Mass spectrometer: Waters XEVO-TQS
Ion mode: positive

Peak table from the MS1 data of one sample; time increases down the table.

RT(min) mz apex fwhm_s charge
0.97 60.164 4.8e7 16 -
0.97 60.356 3.6e7 14 -
0.97 59.203 2.1e7 16 -
0.97 58.947 2.0e7 16 -
0.97 59.075 1.9e7 16 -
0.97 59.395 1.8e7 12 -
0.97 58.499 7.2e6 12 -
0.97 60.804 5.9e6 14 -
0.97 61.188 5.8e6 12 -
0.97 60.548 5.0e6 14 -
0.97 176.144 3.9e6 12 -
0.97 176.080 3.6e6 10 -
0.97 175.824 2.9e6 10 -
0.97 197.405 2.9e6 14 -
0.97 176.336 2.9e6 16 -
0.97 56.065 2.8e6 14 -
0.97 176.849 2.4e6 43 -
0.97 116.651 2.4e6 47 -
0.97 217.192 2.0e6 24 -
0.97 117.931 1.9e6 49 -
0.97 117.739 1.8e6 22 -
1.00 59.972 5.3e7 14 -
1.00 60.228 4.4e7 14 -
1.00 59.651 3.9e7 14 -
1.00 59.459 1.8e7 14 -
1.00 60.420 1.3e7 12 -
1.00 60.612 6.9e6 14 -
1.00 61.317 5.6e6 12 -
1.00 199.006 4.8e6 20 -
1.00 175.952 4.6e6 12 -
1.00 158.469 3.7e6 18 -
1.00 176.208 3.5e6 14 -
1.00 176.272 3.2e6 10 -
1.00 175.760 2.7e6 14 -
1.00 189.592 2.3e6 8 -
1.00 130.035 2.0e6 12 -
1.00 97.053 1.7e6 18 -
1.00 215.271 1.7e6 47 -
1.00 177.937 1.7e6 27 -
1.00 217.384 1.6e6 22 -
1.00 160.583 1.4e6 20 -
1.00 217.576 1.3e6 22 -
1.04 60.100 5.6e7 14 -
1.04 59.844 5.2e7 14 -
1.04 60.292 4.3e7 16 -
1.04 59.523 2.5e7 16 -
1.04 59.331 2.0e7 12 -
1.04 59.267 1.9e7 14 -
1.04 59.139 1.8e7 16 -
1.04 58.627 1.2e7 14 -
1.04 60.484 6.2e6 14 -
1.04 60.676 6.1e6 14 -
1.04 61.253 5.4e6 18 -
1.04 199.070 5.1e6 14 -
1.04 58.434 4.3e6 12 -
1.04 181.523 4.1e6 16 -
1.04 176.977 3.2e6 12 -
1.04 180.371 3.1e6 10 -
1.04 142.715 3.0e6 22 -
1.04 158.533 2.3e6 45 -
1.04 118.188 2.1e6 43 -
1.04 55.616 1.9e6 16 -
1.04 154.819 1.8e6 18 -
1.04 337.703 1.5e6 24 -
1.04 118.444 1.5e6 12 -
1.04 86.678 1.3e6 22 -
1.07 162.056 2.8e6 20 -
1.07 161.223 2.6e6 33 -
1.07 177.425 2.2e6 12 -
1.07 118.252 1.9e6 65 -
1.07 135.095 1.8e6 31 -
1.07 218.857 1.3e6 16 -
1.07 149.632 1.3e6 24 -
1.10 156.100 1.9e6 12 -
1.10 97.886 1.8e6 16 -
1.14 139.513 7.3e6 14 -
1.14 155.908 1.5e6 8 -
1.14 159.174 1.4e6 24 -
1.14 155.780 1.4e6 8 -
1.17 139.834 1.1e7 12 -
1.17 140.026 1.0e7 14 -
1.17 140.154 1.0e7 12 -
1.17 139.962 9.7e6 14 -
1.17 139.770 8.7e6 14 -
1.17 139.642 8.6e6 12 -
1.17 139.577 7.5e6 12 -
1.21 140.090 1.1e7 12 -
1.21 139.898 1.0e7 12 -
1.21 140.282 7.6e6 12 -
1.21 155.716 1.7e6 10 -
1.21 86.806 1.7e6 18 -
1.21 98.014 1.4e6 10 -
1.24 183.893 4.8e6 31 -
1.24 110.631 3.3e6 35 -
1.24 142.587 2.1e6 49 -
1.24 143.868 2.0e6 27 -
1.27 111.335 5.2e6 41 -
1.27 182.036 3.0e6 45 -
1.27 110.567 2.7e6 43 -
1.27 337.575 2.2e6 45 -
1.27 163.913 2.1e6 16 -
1.31 184.213 7.7e6 22 -
1.31 184.085 6.8e6 24 -
1.31 184.149 6.5e6 14 -
1.31 111.079 6.2e6 31 -
1.31 143.228 5.8e6 14 -
1.31 111.399 5.5e6 14 -
1.31 184.277 5.4e6 27 -
1.31 110.823 4.5e6 37 -
1.31 129.075 4.3e6 18 -
1.31 184.469 4.3e6 20 -
1.31 129.011 4.2e6 16 -
1.31 56.321 3.6e6 10 -
1.31 217.064 3.1e6 20 -
1.31 129.715 2.8e6 20 -
1.31 189.016 2.7e6 47 -
1.31 279.882 2.1e6 67 -
1.31 195.099 1.8e6 14 -
1.34 59.844 4.1e7 14 -
1.34 60.036 3.9e7 14 -
1.34 59.139 2.3e7 14 -
1.34 59.523 1.9e7 14 -
1.34 58.691 1.8e7 14 -
1.34 111.015 6.9e6 31 -
1.34 110.951 6.5e6 24 -
1.34 184.341 6.3e6 16 -
1.34 184.021 6.2e6 27 -
1.34 184.405 5.8e6 22 -
1.34 111.143 5.6e6 33 -
1.34 157.573 5.2e6 14 -
1.34 199.262 5.2e6 18 -
1.34 199.390 4.9e6 12 -
1.34 61.188 4.9e6 16 -
1.34 111.207 4.8e6 43 -
1.34 129.139 4.2e6 12 -
1.34 198.622 4.2e6 22 -
1.34 179.602 3.8e6 14 -
1.34 110.695 3.7e6 235 -
1.34 183.701 3.7e6 27 -
1.34 129.267 3.7e6 49 -
1.34 183.637 3.5e6 45 -
1.34 128.947 3.4e6 18 -
1.34 184.533 3.4e6 27 -
1.34 180.371 3.3e6 12 -
1.34 128.819 3.3e6 29 -
1.34 143.484 3.2e6 24 -
1.34 129.459 3.2e6 18 -
1.34 128.755 3.0e6 45 -
1.34 162.312 2.9e6 12 -
1.34 58.306 2.9e6 8 -
1.34 182.164 2.9e6 14 -
1.34 129.843 2.8e6 29 -
1.34 178.065 2.8e6 22 -
1.34 149.696 2.8e6 53 -
1.34 178.001 2.8e6 33 -
1.34 194.843 2.7e6 18 -
1.34 183.573 2.6e6 10 -
1.34 111.527 2.2e6 14 -
1.34 172.558 2.1e6 18 -
1.34 144.252 2.1e6 22 -
1.34 179.666 2.1e6 10 -
1.34 194.011 2.0e6 18 -
1.34 156.996 2.0e6 16 -
1.34 189.592 1.9e6 12 -
1.34 204.769 1.9e6 29 -
1.34 179.986 1.5e6 14 -
1.38 59.395 1.6e7 14 -
1.38 58.499 7.0e6 14 -
1.38 181.587 6.4e6 12 -
1.38 183.829 5.6e6 18 -
1.38 110.759 5.2e6 31 -
1.38 198.814 5.2e6 18 -
1.38 61.124 4.5e6 14 -
1.38 183.765 4.1e6 33 -
1.38 197.085 3.8e6 18 -
1.38 173.839 3.7e6 12 -
1.38 129.971 3.6e6 29 -
1.38 128.626 3.2e6 22 -
1.38 204.129 3.2e6 14 -
1.38 180.115 2.9e6 20 -
1.38 149.824 2.9e6 22 -
1.38 130.292 2.6e6 33 -
1.38 204.513 2.6e6 29 -
1.38 180.179 2.6e6 16 -
1.38 203.745 2.5e6 8 -
1.38 188.824 2.5e6 45 -
1.38 195.228 2.3e6 33 -
1.38 143.612 2.3e6 12 -
1.38 195.035 2.3e6 20 -
1.38 130.484 2.2e6 10 -
1.38 176.977 2.0e6 20 -
1.38 87.383 1.9e6 12 -
1.38 195.356 1.9e6 14 -
1.38 144.316 1.9e6 29 -
1.38 184.917 1.5e6 22 -
1.38 118.316 1.4e6 16 -
1.41 59.587 2.6e7 14 -
1.41 60.356 2.5e7 14 -
1.41 58.947 2.3e7 14 -
1.41 59.203 2.1e7 16 -
